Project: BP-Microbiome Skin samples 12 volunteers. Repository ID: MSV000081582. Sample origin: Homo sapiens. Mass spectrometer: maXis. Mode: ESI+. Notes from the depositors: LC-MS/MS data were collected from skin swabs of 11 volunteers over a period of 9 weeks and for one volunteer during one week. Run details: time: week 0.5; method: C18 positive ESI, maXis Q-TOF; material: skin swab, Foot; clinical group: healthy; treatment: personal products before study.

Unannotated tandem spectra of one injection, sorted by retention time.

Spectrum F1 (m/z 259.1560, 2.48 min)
243.140 100
132.102 51
125.091 32
103.097 32
146.043 29
197.126 29
233.060 29
169.086 25
207.136 21
244.133 21
137.058 19
177.137 19
223.144 17
244.164 8

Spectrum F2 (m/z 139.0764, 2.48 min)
121.077 100
84.960 93
102.974 89
121.039 76
120.975 72
116.962 70
139.078 49

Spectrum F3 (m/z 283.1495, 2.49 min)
283.153 100
197.131 78
223.135 68
267.090 68
99.046 64
247.131 63
182.073 58
241.135 58
243.127 57
92.994 56
252.039 54
265.141 54
183.003 53
230.877 51

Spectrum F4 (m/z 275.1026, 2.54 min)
184.077 100
202.088 90
195.063 61
159.095 58
275.100 53
240.077 36
168.075 35
166.065 34
185.104 33
257.101 33
116.034 31
231.108 30
145.085 29
256.152 29

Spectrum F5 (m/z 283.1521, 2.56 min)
283.153 100
84.114 19
215.151 16
166.088 15
134.058 14
243.248 14
251.090 13
141.062 12
103.079 12
239.096 11
156.075 11
211.109 11
260.067 10
169.200 10

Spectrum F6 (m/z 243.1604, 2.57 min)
207.140 100
149.095 72
97.071 58
136.080 47
181.090 45
196.125 44
137.102 43
147.038 43
128.077 39
177.089 39
157.023 37
134.109 36
190.133 33
197.042 30

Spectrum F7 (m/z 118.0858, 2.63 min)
118.087 100
100.018 21

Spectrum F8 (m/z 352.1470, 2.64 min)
333.957 100
250.079 89
151.096 79
285.167 78
145.054 75
158.001 75
269.115 75
331.234 74
241.089 61
332.114 61
267.054 58
292.077 58
166.073 57
233.075 53

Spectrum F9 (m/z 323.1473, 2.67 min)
323.150 100
209.089 37
257.126 33
305.163 29
250.089 29
274.045 29
289.078 28
302.065 28
307.907 27
152.117 23
321.128 23
277.171 23
277.094 21
278.154 21

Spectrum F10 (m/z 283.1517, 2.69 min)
283.152 100
95.051 74
129.024 67
115.084 65
201.120 60
267.162 57
163.147 56
165.162 53
249.106 53
264.119 49
193.154 48
225.114 44
258.173 42
86.923 38

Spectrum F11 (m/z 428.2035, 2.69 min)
428.202 100
184.072 81
104.108 80
183.086 42
254.110 37
241.166 34
179.108 34
329.110 34
236.142 32
239.120 32
187.083 31
175.060 31
233.094 30
323.126 29

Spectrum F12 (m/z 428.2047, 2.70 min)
184.076 100
428.207 67
233.124 41
364.194 40
104.108 36
149.126 36
146.116 35
341.137 35
411.199 34
386.089 31
204.122 31
165.062 27
185.076 25
249.109 24

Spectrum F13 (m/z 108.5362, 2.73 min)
98.512 100
98.012 26
96.008 23
100.065 13
100.173 12
89.504 6
98.621 5

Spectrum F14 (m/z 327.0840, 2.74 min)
327.086 100
175.040 60
115.876 57
129.049 51
286.966 51
173.057 46
189.054 46
181.119 45
305.074 44
252.139 43
273.177 38
301.077 37
264.969 36
311.244 36

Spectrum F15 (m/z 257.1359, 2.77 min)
257.137 100
176.814 18
239.150 18
155.071 17
151.096 15
186.138 14
189.087 14
197.081 14
237.087 14
163.071 14
225.051 14
221.153 13
176.082 13
193.085 13

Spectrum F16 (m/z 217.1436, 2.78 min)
217.146 100
174.065 62
178.056 57
206.010 54
189.084 53
141.090 52
141.069 48
144.107 46
107.087 45
155.071 39
183.099 39
109.100 29
125.094 28
187.998 26

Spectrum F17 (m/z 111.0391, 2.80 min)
99.011 100
87.007 68
91.005 31
98.975 19
91.026 16

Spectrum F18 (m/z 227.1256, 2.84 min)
227.128 100
154.134 35
169.845 31
133.105 28
167.140 28
149.055 28
151.115 26
175.116 24
214.216 24
99.050 24
128.947 22
185.041 21
105.034 20
192.145 20

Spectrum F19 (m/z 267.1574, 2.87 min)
267.155 100
205.129 26
113.994 24
189.136 23
231.123 21
219.094 21
250.152 19
250.932 18
191.146 18
249.850 7

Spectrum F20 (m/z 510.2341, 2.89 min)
211.075 100
484.451 66
313.145 58
241.086 56
267.153 52
95.010 51
254.151 51
151.033 50
212.083 50
253.085 50
268.163 50
508.228 50
295.135 46
441.153 43

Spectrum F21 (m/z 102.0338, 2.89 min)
88.022 100
97.030 70
79.018 48
84.953 41
102.032 28

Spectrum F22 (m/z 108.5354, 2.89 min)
98.511 100

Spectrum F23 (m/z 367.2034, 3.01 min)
216.123 100
262.165 100
365.185 77
98.957 76
236.139 74
267.171 70
127.071 69
365.250 69
239.087 68
351.179 68
135.043 66
229.147 65
193.138 61
221.230 58

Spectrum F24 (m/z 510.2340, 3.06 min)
181.048 100
267.159 90
343.105 33
208.104 31
163.074 28
344.116 27
325.090 26
212.167 22
268.157 22
296.107 21
375.137 21
165.067 20
259.090 20
237.157 20

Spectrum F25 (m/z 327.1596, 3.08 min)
163.077 100
203.064 43
133.077 41
172.090 39
279.120 36
131.053 35
194.089 35
175.039 34
183.097 34
320.095 34
175.074 33
288.973 33
207.093 32
89.060 32

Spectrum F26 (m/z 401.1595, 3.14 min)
383.151 100
384.151 92
401.154 79
247.093 72
330.112 64
269.079 63
337.109 60
371.153 51
351.128 51
227.085 49
307.093 46
399.063 41
187.075 38
223.111 38

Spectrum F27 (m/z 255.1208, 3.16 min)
255.117 100
239.151 61
89.059 46
185.136 41
116.970 40
219.141 36
163.076 35
156.073 33
239.130 33
149.060 32
195.066 32
237.105 30
201.086 30
175.071 28

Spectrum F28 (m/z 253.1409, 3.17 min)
253.142 100
224.057 43
157.085 30
203.098 27
77.093 25
192.023 23
200.031 23
95.014 22
123.043 22
125.027 19
143.085 18
215.137 15
179.057 11
212.903 9

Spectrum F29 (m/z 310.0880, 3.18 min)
211.073 100
291.101 92
245.100 87
263.106 81
205.084 63
292.101 58
182.079 57
245.025 54
189.005 53
209.080 50
219.081 50
247.155 50
205.061 48
236.111 48

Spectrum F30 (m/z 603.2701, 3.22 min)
415.165 100
263.080 75
227.059 34
245.072 25
416.166 20
167.070 15
211.094 15
433.171 14
331.661 11
139.081 11
232.012 11
168.077 10
226.991 9
336.118 9

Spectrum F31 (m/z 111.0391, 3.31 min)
87.001 100
88.028 73
99.015 63
79.016 43
108.108 32
97.900 17

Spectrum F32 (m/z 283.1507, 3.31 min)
283.151 100
99.044 51
109.063 50
191.107 50
267.113 47
174.897 44
179.068 43
85.063 41
161.062 40
255.068 39
167.068 35
253.084 34
197.924 30
261.030 30

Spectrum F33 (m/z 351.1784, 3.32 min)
211.132 100
302.894 97
214.091 83
125.158 82
305.985 82
349.199 78
141.087 76
153.084 72
136.077 71
202.131 71
219.097 68
231.134 65
266.187 64
309.196 64

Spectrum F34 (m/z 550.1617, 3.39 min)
550.165 100
173.135 97
337.108 92
265.038 75
526.996 70
202.063 68
417.837 67
168.072 63
340.844 63
533.305 63
286.118 59
175.116 58
195.063 58
519.000 58

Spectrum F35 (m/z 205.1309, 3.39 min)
205.129 100
151.114 36
140.117 30
179.121 28
113.028 23
176.109 21
141.095 20
178.125 20
169.110 18
187.089 15

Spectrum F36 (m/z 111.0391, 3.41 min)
87.002 100
88.025 56
79.018 52
96.007 49
74.972 44
91.024 29

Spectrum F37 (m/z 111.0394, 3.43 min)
99.014 100
97.028 69
88.022 62
87.003 60
96.013 53
79.016 51
108.023 43
98.898 14
88.082 13
108.938 11
106.904 9

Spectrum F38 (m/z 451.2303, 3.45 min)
407.210 100
321.220 88
434.224 86
198.134 85
262.043 82
414.289 82
207.096 80
266.071 79
164.111 77
271.068 74
113.058 71
253.173 71
187.108 70
433.276 70

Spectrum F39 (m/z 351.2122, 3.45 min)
351.211 100
141.095 28
307.106 28
224.176 25
306.865 24
216.097 22
275.122 22
99.079 21
106.067 21
131.103 21
204.171 21
349.155 20
203.819 19
178.996 18

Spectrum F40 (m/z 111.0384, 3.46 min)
88.024 100
99.018 74
100.030 47
99.877 37
99.060 29
97.996 12

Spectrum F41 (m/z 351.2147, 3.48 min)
351.212 100
135.080 24
273.187 23
183.113 23
215.143 23
151.101 22
237.111 21
179.124 20
331.151 19
293.138 18
333.218 18
121.084 17
349.181 17
349.211 16

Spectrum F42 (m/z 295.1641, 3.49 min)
295.167 100
277.152 44
80.950 34
212.851 31
151.047 31
139.118 30
223.171 30
278.154 30
99.046 29
169.156 28
234.899 26
278.184 25
147.115 25
221.114 24

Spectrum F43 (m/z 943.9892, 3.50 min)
943.984 100
614.228 49
267.145 47
777.004 45
413.282 43
928.298 43
193.130 42
846.131 41
557.941 40
137.055 40
318.043 38
337.099 38
856.316 37
433.090 34

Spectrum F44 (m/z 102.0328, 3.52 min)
88.026 100
84.959 40
92.108 31
79.071 19

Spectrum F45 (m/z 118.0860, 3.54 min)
118.086 100
105.866 17

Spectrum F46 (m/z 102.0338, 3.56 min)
88.021 100
82.020 67
97.032 56
85.032 52
100.079 34

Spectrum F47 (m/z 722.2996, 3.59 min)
181.050 100
343.109 26
327.157 14
313.097 13
137.058 13
182.054 12
407.254 10
176.082 9
155.073 9
389.130 8
343.154 8
655.262 8
199.059 8
295.145 8

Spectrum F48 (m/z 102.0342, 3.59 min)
97.030 100
97.130 25
97.011 18

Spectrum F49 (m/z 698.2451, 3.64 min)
698.242 100
197.098 54
181.087 53
335.182 50
195.113 48
589.209 48
581.350 43
322.176 41
181.047 39
696.221 39
636.183 39
487.093 38
305.120 37
208.087 36

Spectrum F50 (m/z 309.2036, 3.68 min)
101.064 100
127.076 90
93.075 89
167.068 87
133.107 82
159.097 73
246.149 73
263.083 73
229.074 70
292.234 69
245.053 63
286.074 62
257.062 61
255.052 54

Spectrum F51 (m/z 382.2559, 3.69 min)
195.110 100
305.839 93
266.149 90
308.117 90
103.075 87
227.165 87
243.088 87
377.230 87
337.165 85
380.248 85
306.082 84
229.264 78
380.217 78
309.210 76

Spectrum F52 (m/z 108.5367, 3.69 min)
98.512 100
98.010 29
90.522 25
81.033 23

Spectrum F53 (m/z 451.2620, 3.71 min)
227.129 100
317.122 68
133.070 56
397.235 56
183.099 53
229.056 53
107.048 52
252.152 51
307.170 51
449.254 50
205.055 49
173.059 48
182.049 48
247.133 48

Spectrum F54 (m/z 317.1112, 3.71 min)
107.050 100
317.115 98
201.007 78
281.233 68
163.033 62
207.018 51
260.103 50
121.097 47
259.122 46
312.051 46
176.032 46
165.039 45
177.010 45
291.042 45

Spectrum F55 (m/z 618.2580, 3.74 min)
618.257 100
615.236 82
177.110 48
215.066 48
360.150 44
137.032 42
356.117 40
284.128 39
190.056 39
443.160 39
248.971 38
360.252 37
278.214 35
571.195 35

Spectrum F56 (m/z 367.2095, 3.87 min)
221.085 100
312.234 88
351.178 88
89.059 85
272.166 85
329.247 82
198.095 80
334.207 80
255.007 77
365.238 77
331.176 73
166.085 70
207.138 70
249.165 70

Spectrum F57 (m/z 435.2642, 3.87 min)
205.089 100
167.070 88
168.108 67
433.219 64
225.126 57
177.115 55
236.096 55
257.116 54
265.110 54
420.421 54
315.142 53
297.168 50
271.183 49
219.097 48

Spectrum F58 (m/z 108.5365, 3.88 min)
98.511 100
89.508 24
90.950 18
97.514 16
96.007 15
90.522 15

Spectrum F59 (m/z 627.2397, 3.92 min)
209.079 100
188.088 46
418.157 40
625.392 38
140.069 38
182.089 38
263.070 37
325.072 34
625.304 34
365.139 34
177.076 33
232.066 33
325.241 33
380.287 33

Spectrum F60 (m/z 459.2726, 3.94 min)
154.123 100
416.259 66
399.699 51
417.268 51
313.088 50
404.230 50
459.268 50
297.144 50
221.153 49
98.108 45
93.069 44
223.096 41
399.238 41
176.059 40
